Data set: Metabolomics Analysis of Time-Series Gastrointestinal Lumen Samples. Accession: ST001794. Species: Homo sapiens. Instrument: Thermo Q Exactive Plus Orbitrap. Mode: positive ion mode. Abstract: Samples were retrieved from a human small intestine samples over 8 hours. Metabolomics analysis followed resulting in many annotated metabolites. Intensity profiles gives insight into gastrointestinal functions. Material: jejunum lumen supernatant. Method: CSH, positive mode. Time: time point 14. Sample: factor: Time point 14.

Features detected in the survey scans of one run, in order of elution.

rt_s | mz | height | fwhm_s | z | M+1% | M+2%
669 | 925.899 | 2.7e5 | 4 | 1 | 69 | -
669 | 868.830 | 2.3e5 | 4 | - | - | -
669 | 214.113 | 2.3e5 | 5 | - | - | -
669 | 1265.068 | 1.8e5 | 4 | 1 | 89 | 32
671 | 130.162 | 2.1e5 | 6 | - | - | -
671 | 895.775 | 1.7e5 | 5 | - | - | -
671 | 890.817 | 1.4e5 | 4 | 1 | 72 | -
671 | 415.274 | 3.7e5 | 46 | - | - | -
671 | 449.339 | 3.2e5 | 19 | - | - | -
671 | 602.862 | 1.3e5 | 7 | - | - | -
671 | 416.375 | 1.3e5 | 2 | - | - | -
672 | 214.958 | 2.0e5 | 6 | - | - | -
672 | 213.228 | 1.9e5 | 10 | - | - | -
672 | 196.181 | 1.6e5 | 13 | - | - | -
673 | 183.195 | 1.3e5 | 4 | - | - | -
674 | 173.079 | 1.7e5 | 8 | - | - | -
674 | 284.911 | 1.4e5 | 5 | - | - | -
674 | 159.027 | 1.4e5 | 21 | - | - | -
674 | 214.145 | 6.4e5 | 3 | - | - | -
674 | 422.328 | 1.6e5 | 2 | - | - | -
674 | 804.549 | 1.4e5 | 6 | - | - | -
674 | 140.998 | 1.3e5 | 5 | - | - | -
675 | 239.226 | 3.0e5 | 41 | - | - | -
675 | 852.805 | 2.1e5 | 4 | 1 | 71 | -
675 | 237.077 | 1.7e5 | 16 | - | - | -
676 | 252.047 | 1.8e5 | 7 | - | - | -
676 | 158.020 | 1.3e5 | 14 | - | - | -
676 | 214.149 | 8.2e5 | 9 | 1 | 12 | -
676 | 857.760 | 3.5e5 | 4 | 1 | 53 | -
676 | 436.328 | 2.6e5 | 154 | - | - | -
676 | 354.896 | 1.9e5 | 13 | - | - | -
676 | 339.346 | 1.2e5 | 3 | - | - | -
676 | 304.262 | 2.0e5 | 5 | - | - | -
676 | 334.237 | 1.8e5 | 2 | - | - | -
676 | 167.155 | 1.7e5 | 9 | - | - | -
676 | 241.223 | 1.4e5 | 8 | - | - | -
676 | 546.833 | 1.4e5 | 6 | - | - | -
676 | 352.247 | 1.3e5 | 4 | - | - | -
676 | 776.814 | 1.3e5 | 2 | - | - | -
676 | 238.068 | 1.2e5 | 2 | - | - | -
676 | 462.875 | 1.2e5 | 2 | - | - | -
677 | 214.065 | 1.9e5 | 17 | - | - | -
677 | 214.116 | 1.7e5 | 8 | - | - | -
677 | 472.904 | 7.2e5 | 49 | - | - | -
678 | 717.597 | 1.6e5 | 4 | - | - | -
679 | 214.030 | 5.6e5 | 2 | - | - | -
679 | 302.142 | 1.3e5 | 11 | - | - | -
679 | 701.623 | 7.4e5 | 6 | 1 | 56 | -
679 | 1354.242 | 4.2e5 | 5 | 1 | 105 | 42
679 | 724.700 | 3.0e5 | 2 | - | - | -
679 | 209.202 | 2.1e5 | 5 | - | - | -
679 | 1380.256 | 1.8e5 | 4 | 1 | 104 | -
679 | 366.374 | 1.6e5 | 3 | - | - | -
679 | 180.103 | 1.4e5 | 4 | - | - | -
679 | 548.469 | 1.4e5 | 5 | - | - | -
680 | 884.780 | 2.3e5 | 5 | - | - | -
681 | 200.193 | 1.7e5 | 8 | - | - | -
681 | 675.608 | 1.6e5 | 3 | 1 | 34 | -
681 | 878.822 | 6.1e5 | 4 | 1 | 49 | 23
681 | 696.668 | 4.1e5 | 5 | 1 | 59 | -
681 | 883.776 | 3.8e5 | 5 | - | - | -
681 | 930.852 | 3.4e5 | 4 | 1 | 90 | -
681 | 1328.225 | 2.7e5 | 5 | 1 | 88 | 38
681 | 948.898 | 2.0e5 | 4 | - | - | -
681 | 802.813 | 1.4e5 | 3 | - | - | -
681 | 725.702 | 1.4e5 | 3 | - | - | -
681 | 926.769 | 1.3e5 | 5 | - | - | -
681 | 958.884 | 1.3e5 | 2 | - | - | -
681 | 139.124 | 8.7e5 | 104 | - | - | -
681 | 974.915 | 6.1e5 | 3 | 1 | 76 | 30
681 | 988.931 | 4.5e5 | 3 | 1 | 85 | -
681 | 178.135 | 1.4e5 | 15 | - | - | -
681 | 350.255 | 1.4e5 | 4 | - | - | -
681 | 962.913 | 1.4e5 | 2 | 1 | 88 | -
682 | 932.868 | 4.4e5 | 4 | 1 | 61 | -
682 | 172.207 | 3.3e5 | 226 | - | - | -
682 | 935.807 | 3.1e5 | 6 | 1 | 69 | 37
682 | 1000.930 | 1.3e5 | 3 | 1 | 35 | -
682 | 925.765 | 2.1e5 | 4 | - | - | -
682 | 196.159 | 1.6e5 | 10 | - | - | -
682 | 844.797 | 1.3e5 | 4 | - | - | -
683 | 356.911 | 2.5e5 | 19 | - | - | -
683 | 172.134 | 1.4e5 | 3 | - | - | -
684 | 227.207 | 1.7e5 | 5 | - | - | -
684 | 252.047 | 1.7e5 | 4 | - | - | -
684 | 466.887 | 1.4e5 | 9 | - | - | -
684 | 181.170 | 1.2e5 | 3 | - | - | -
684 | 214.147 | 7.7e5 | 3 | - | - | -
684 | 214.106 | 5.3e5 | 9 | - | - | -
684 | 214.037 | 4.7e5 | 3 | - | - | -
684 | 218.921 | 3.1e5 | 49 | - | - | -
684 | 214.113 | 2.1e5 | 23 | - | - | -
684 | 469.330 | 1.3e5 | 5 | - | - | -
684 | 321.261 | 1.2e5 | 4 | - | - | -
685 | 216.923 | 6.9e5 | 246 | - | - | -
685 | 498.903 | 3.3e5 | 48 | - | - | -
685 | 217.106 | 2.1e5 | 4 | - | - | -
685 | 196.161 | 1.4e5 | 4 | - | - | -
685 | 336.252 | 3.7e5 | 7 | - | - | -
685 | 803.546 | 2.3e5 | 6 | - | - | -
685 | 258.151 | 2.0e5 | 4 | - | - | -
685 | 1025.832 | 1.4e5 | 2 | - | - | -
686 | 227.956 | 1.4e5 | 3 | - | - | -
686 | 180.160 | 1.3e5 | 3 | - | - | -
686 | 666.838 | 1.3e5 | 2 | - | - | -
686 | 315.211 | 2.6e5 | 82 | - | - | -
687 | 142.004 | 4.1e5 | 12 | - | - | -
688 | 214.958 | 2.0e5 | 14 | - | - | -
688 | 213.228 | 1.9e5 | 12 | - | - | -
688 | 198.196 | 1.3e5 | 5 | - | - | -
688 | 125.108 | 6.7e5 | 79 | - | - | -
688 | 750.716 | 4.4e5 | 4 | 1 | 50 | -
688 | 369.353 | 1.8e5 | 3 | - | - | -
688 | 1118.921 | 1.6e5 | 4 | - | - | -
688 | 196.181 | 1.5e5 | 6 | - | - | -
688 | 218.152 | 1.3e5 | 2 | - | - | -
689 | 1432.289 | 6.6e5 | 5 | 1 | 108 | 57
689 | 743.614 | 3.6e5 | 6 | 1 | 73 | 11
689 | 1427.331 | 1.3e5 | 2 | 1 | 101 | -
689 | 150.027 | 3.1e5 | 30 | - | - | -
689 | 534.874 | 1.8e5 | 10 | - | - | -
690 | 214.068 | 2.4e5 | 7 | - | - | -
690 | 1117.917 | 1.9e5 | 4 | - | - | -
690 | 214.116 | 1.7e5 | 6 | - | - | -
690 | 447.906 | 1.3e5 | 10 | - | - | -
690 | 214.145 | 7.6e5 | 5 | - | - | -
690 | 214.110 | 3.3e5 | 15 | - | - | -
691 | 422.884 | 2.1e5 | 21 | - | - | -
691 | 399.396 | 1.4e5 | 4 | - | - | -
691 | 478.846 | 1.8e5 | 6 | - | - | -
692 | 158.035 | 1.6e5 | 37 | - | - | -
692 | 215.106 | 1.5e5 | 21 | - | - | -
692 | 676.867 | 2.8e5 | 47 | - | - | -
694 | 854.830 | 1.4e5 | 3 | - | - | -
695 | 320.257 | 6.7e5 | 38 | - | - | -
695 | 142.004 | 3.7e5 | 3 | - | - | -
695 | 556.862 | 2.8e5 | 46 | - | - | -
695 | 744.854 | 2.5e5 | 20 | - | - | -
695 | 469.331 | 2.1e5 | 3 | - | - | -
695 | 304.262 | 1.9e5 | 5 | - | - | -
695 | 702.866 | 1.8e5 | 16 | - | - | -
695 | 241.223 | 1.5e5 | 3 | - | - | -
695 | 399.396 | 1.5e5 | 2 | - | - | -
695 | 378.299 | 1.2e5 | 3 | - | - | -
695 | 588.821 | 1.2e5 | 3 | - | - | -
695 | 214.036 | 3.9e5 | 5 | - | - | -
695 | 237.077 | 1.6e5 | 9 | - | - | -
695 | 718.854 | 1.4e5 | 2 | - | - | -
695 | 786.843 | 1.3e5 | 5 | - | - | -
696 | 135.102 | 6.7e5 | 42 | - | - | -
696 | 252.047 | 1.8e5 | 13 | - | - | -
696 | 284.911 | 1.4e5 | 9 | - | - | -
696 | 318.242 | 4.3e5 | 47 | - | - | -
696 | 803.547 | 3.3e5 | 13 | 1 | 59 | -
696 | 692.838 | 2.5e5 | 14 | - | - | -
696 | 430.245 | 2.5e5 | 14 | - | - | -
696 | 885.791 | 1.6e5 | 3 | - | - | -
696 | 566.891 | 1.6e5 | 14 | - | - | -
697 | 598.850 | 3.4e5 | 47 | - | - | -
697 | 354.896 | 1.8e5 | 14 | - | - | -
697 | 173.079 | 1.7e5 | 9 | - | - | -
697 | 624.851 | 1.5e5 | 7 | - | - | -
697 | 352.247 | 1.4e5 | 7 | - | - | -
697 | 214.110 | 3.5e5 | 21 | - | - | -
698 | 540.891 | 6.8e5 | 47 | - | - | -
698 | 530.863 | 2.7e5 | 46 | - | - | -
698 | 214.068 | 2.3e5 | 7 | - | - | -
698 | 334.237 | 1.8e5 | 8 | - | - | -
698 | 734.827 | 1.5e5 | 9 | - | - | -
698 | 321.261 | 1.4e5 | 5 | - | - | -
699 | 138.128 | 1.6e5 | 4 | - | - | -
700 | 125.108 | 6.7e5 | 8 | - | - | -
700 | 158.965 | 4.9e5 | 218 | - | - | -
700 | 666.838 | 1.7e5 | 6 | - | - | -
700 | 211.194 | 2.5e5 | 20 | - | - | -
701 | 128.954 | 1.3e5 | 3 | - | - | -
701 | 214.036 | 4.9e5 | 4 | - | - | -
701 | 227.207 | 1.5e5 | 7 | - | - | -
702 | 144.175 | 2.7e5 | 50 | - | - | -
702 | 886.793 | 1.4e5 | 3 | - | - | -
703 | 880.835 | 2.3e5 | 5 | - | - | -
703 | 258.151 | 1.9e5 | 16 | - | - | -
703 | 937.823 | 2.0e5 | 3 | 1 | 78 | -
704 | 932.867 | 2.1e5 | 4 | 1 | 71 | -
704 | 142.160 | 1.4e5 | 10 | - | - | -
704 | 158.020 | 1.4e5 | 11 | - | - | -
704 | 214.068 | 2.1e5 | 4 | - | - | -
704 | 682.809 | 1.3e5 | 2 | - | - | -
704 | 488.874 | 4.6e5 | 48 | - | - | -
704 | 746.632 | 2.5e5 | 4 | - | - | -
704 | 410.858 | 1.9e5 | 31 | - | - | -
704 | 422.328 | 1.7e5 | 4 | - | - | -
704 | 342.870 | 1.4e5 | 10 | - | - | -
705 | 420.886 | 5.8e5 | 47 | - | - | -
705 | 1119.932 | 1.7e5 | 4 | - | - | -
705 | 232.115 | 1.2e5 | 11 | - | - | -
705 | 243.943 | 1.3e5 | 4 | - | - | -
706 | 130.162 | 1.9e5 | 7 | - | - | -
706 | 159.027 | 1.9e5 | 9 | - | - | -
706 | 196.181 | 1.8e5 | 14 | - | - | -
